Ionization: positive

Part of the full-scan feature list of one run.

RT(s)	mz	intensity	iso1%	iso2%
4	101.971	6.1e0	-	-
4	112.964	9.3e0	-	-
5	158.002	1.1e1	-	-
6	117.937	1.4e1	-	-
6	102.016	6.7e0	-	-
6	260.874	4.1e0	-	-
6	139.030	7.1e0	-	-
7	154.972	4.1e0	-	-
7	149.952	5.1e0	-	-
8	111.021	9.1e0	-	-
8	140.963	5.1e0	-	-
8	102.090	4.1e0	-	-
9	114.977	8.6e0	-	-
10	256.888	2.0e0	-	-
11	128.953	3.4e1	-	-
11	145.936	1.9e1	-	-
11	159.973	9.1e0	-	-
11	111.982	5.1e0	-	-
12	135.947	1.1e1	-	-
13	208.942	4.1e0	-	-
13	237.953	2.0e0	-	-
14	143.960	1.4e1	-	-
14	106.994	6.1e0	-	-
15	303.894	7.1e0	-	-
15	112.949	6.2e0	-	-
15	117.938	1.6e1	-	-
15	263.869	7.1e0	-	-
18	130.014	6.1e0	-	-
18	408.790	5.1e0	-	-
19	186.961	2.5e1	-	-
20	135.952	1.0e1	-	-
20	262.861	8.1e0	-	-
20	303.889	5.1e0	-	-
21	142.966	1.4e1	-	-
22	128.955	3.3e1	-	-
22	186.966	2.0e1	-	-
22	146.941	5.1e0	-	-
23	143.960	1.4e1	-	-
24	182.977	1.1e1	-	-
24	118.946	6.1e0	-	-
25	102.095	2.0e0	-	-
25	129.963	3.0e0	-	-
26	154.999	5.3e0	-	-
26	107.952	5.1e0	-	-
26	117.938	1.7e1	-	-
26	130.015	3.3e0	-	-
26	144.944	2.0e0	-	-
27	102.014	6.7e0	-	-
28	111.025	4.1e0	-	-
28	125.970	2.0e0	-	-
29	112.965	8.1e0	-	-
31	130.969	2.8e1	-	-
31	114.971	8.9e0	-	-
31	135.941	6.7e0	-	-
31	193.931	3.0e0	-	-
32	139.962	1.5e1	-	-
34	131.964	3.0e0	-	-
34	115.966	5.5e0	-	-
34	149.958	5.3e0	-	-
35	143.963	2.3e1	-	-
35	137.973	3.0e0	-	-
36	145.931	2.5e1	-	-
36	139.968	1.1e1	-	-
36	195.920	4.1e0	-	-
36	241.881	3.5e0	-	-
36	125.986	2.0e0	-	-
37	130.970	3.3e1	-	-
37	186.961	2.2e1	-	-
37	158.011	7.1e0	-	-
37	159.966	1.0e1	-	-
38	100.511	4.1e0	-	-
39	117.939	1.3e1	-	-
39	163.938	5.1e0	-	-
40	146.935	3.0e0	-	-
41	146.167	3.2e1	-	-
41	112.115	8.1e0	-	-
42	555.859	3.0e1	-	-
42	528.889	2.6e1	-	-
42	218.987	1.1e1	-	-
42	513.817	8.1e0	-	-
43	301.903	3.2e1	-	-
43	152.043	2.9e1	-	-
43	700.787	2.9e1	-	-
43	416.899	2.5e1	-	-
43	272.952	2.0e1	-	-
43	151.956	1.9e1	-	-
43	442.884	1.8e1	-	-
43	450.905	3.3e1	-	-
43	133.000	2.7e1	-	-
43	185.964	1.9e1	-	-
44	102.028	1.5e1	-	-
46	1366.399	3.8e1	-	-
50	608.801	2.4e1	-	-
50	646.742	1.5e1	-	-
52	118.088	2.6e1	-	-
52	114.976	8.1e0	-	-
53	127.041	2.0e1	-	-
53	202.955	1.6e1	-	-
53	439.158	1.7e1	-	-
54	214.844	1.2e1	-	-
55	157.015	1.8e1	-	-
56	161.093	3.5e1	-	-
56	120.068	1.8e1	-	-
56	1227.397	3.4e1	-	-
57	115.040	3.4e1	-	-
57	784.222	2.5e1	-	-
57	204.096	2.0e1	-	-
57	189.040	1.6e1	-	-
57	219.101	1.5e1	-	-
57	109.027	2.2e1	-	-
57	645.171	1.4e1	-	-
58	134.043	3.1e1	-	-
58	805.182	2.4e1	-	-
58	354.102	2.3e1	-	-
58	143.042	1.0e1	-	-
59	874.108	1.6e1	-	-
59	433.022	1.9e1	-	-
60	495.025	3.0e1	-	-
60	533.061	1.3e1	-	-
61	499.108	1.7e1	-	-
61	138.056	2.1e1	-	-
62	141.965	1.8e1	-	-
62	324.969	1.0e1	-	-
63	261.052	1.6e1	-	-
63	134.049	9.5e0	-	-
63	102.062	4.1e0	-	-
63	447.010	4.1e0	-	-
63	133.066	1.4e1	-	-
64	128.958	1.7e1	-	-
64	133.062	1.3e1	-	-
64	490.188	7.1e0	-	-
65	368.017	1.3e1	-	-
65	110.008	6.1e0	-	-
65	159.943	5.7e0	-	-
66	141.959	2.0e1	-	-
66	143.035	8.4e0	-	-
67	348.073	3.0e1	-	-
67	361.997	1.0e1	-	-
67	494.013	6.1e0	-	-
67	130.053	2.9e1	-	-
67	333.976	1.6e1	-	-
67	531.070	1.4e1	-	-
68	265.014	1.1e1	-	-
68	101.025	1.0e1	-	-
68	210.939	7.1e0	-	-
68	102.055	6.1e0	-	-
68	139.039	9.1e0	-	-
69	114.975	6.1e0	-	-
69	145.051	5.1e0	-	-
70	147.079	2.0e1	-	-
70	145.935	6.1e0	-	-
71	138.061	8.1e0	-	-
71	224.073	6.1e0	-	-
71	105.117	3.0e0	-	-
71	130.049	2.2e1	-	-
71	126.969	8.1e0	-	-
72	322.091	1.6e1	-	-
72	193.939	1.1e1	-	-
72	202.952	8.1e0	-	-
72	154.966	5.1e0	-	-
72	102.063	4.1e0	-	-
73	276.002	2.0e1	-	-
73	272.919	2.0e0	-	-
74	277.108	3.8e1	-	-
74	113.969	2.0e1	-	-
74	117.939	3.0e0	-	-
74	138.055	7.9e0	-	-
74	135.949	5.1e0	-	-
75	382.085	1.8e1	-	-
75	161.042	5.1e0	-	-
75	105.117	3.0e0	-	-
75	152.061	2.3e1	-	-
75	408.012	5.1e0	-	-
75	445.010	3.0e0	-	-
76	113.965	2.0e1	-	-
77	101.023	1.6e1	-	-
77	145.969	1.5e1	-	-
77	247.048	1.0e1	-	-
77	281.062	6.5e0	-	-
77	227.935	3.0e0	-	-
78	136.065	2.9e1	-	-
78	380.018	3.0e0	-	-
78	129.018	1.1e1	-	-
79	275.994	1.7e1	-	-
79	130.973	1.6e1	-	-
79	168.068	5.1e0	-	-
80	143.040	2.0e1	-	-
80	113.025	2.3e1	-	-
80	125.026	1.8e1	-	-
80	141.022	1.7e1	-	-
80	124.043	1.1e1	-	-
81	322.094	3.2e1	-	-
81	130.055	2.2e1	-	-
81	145.935	7.1e0	-	-
81	186.022	5.1e0	-	-
81	131.048	4.1e0	-	-
81	148.065	1.7e1	-	-
81	461.984	1.2e1	-	-
82	130.968	2.2e1	-	-
82	449.991	5.1e0	-	-
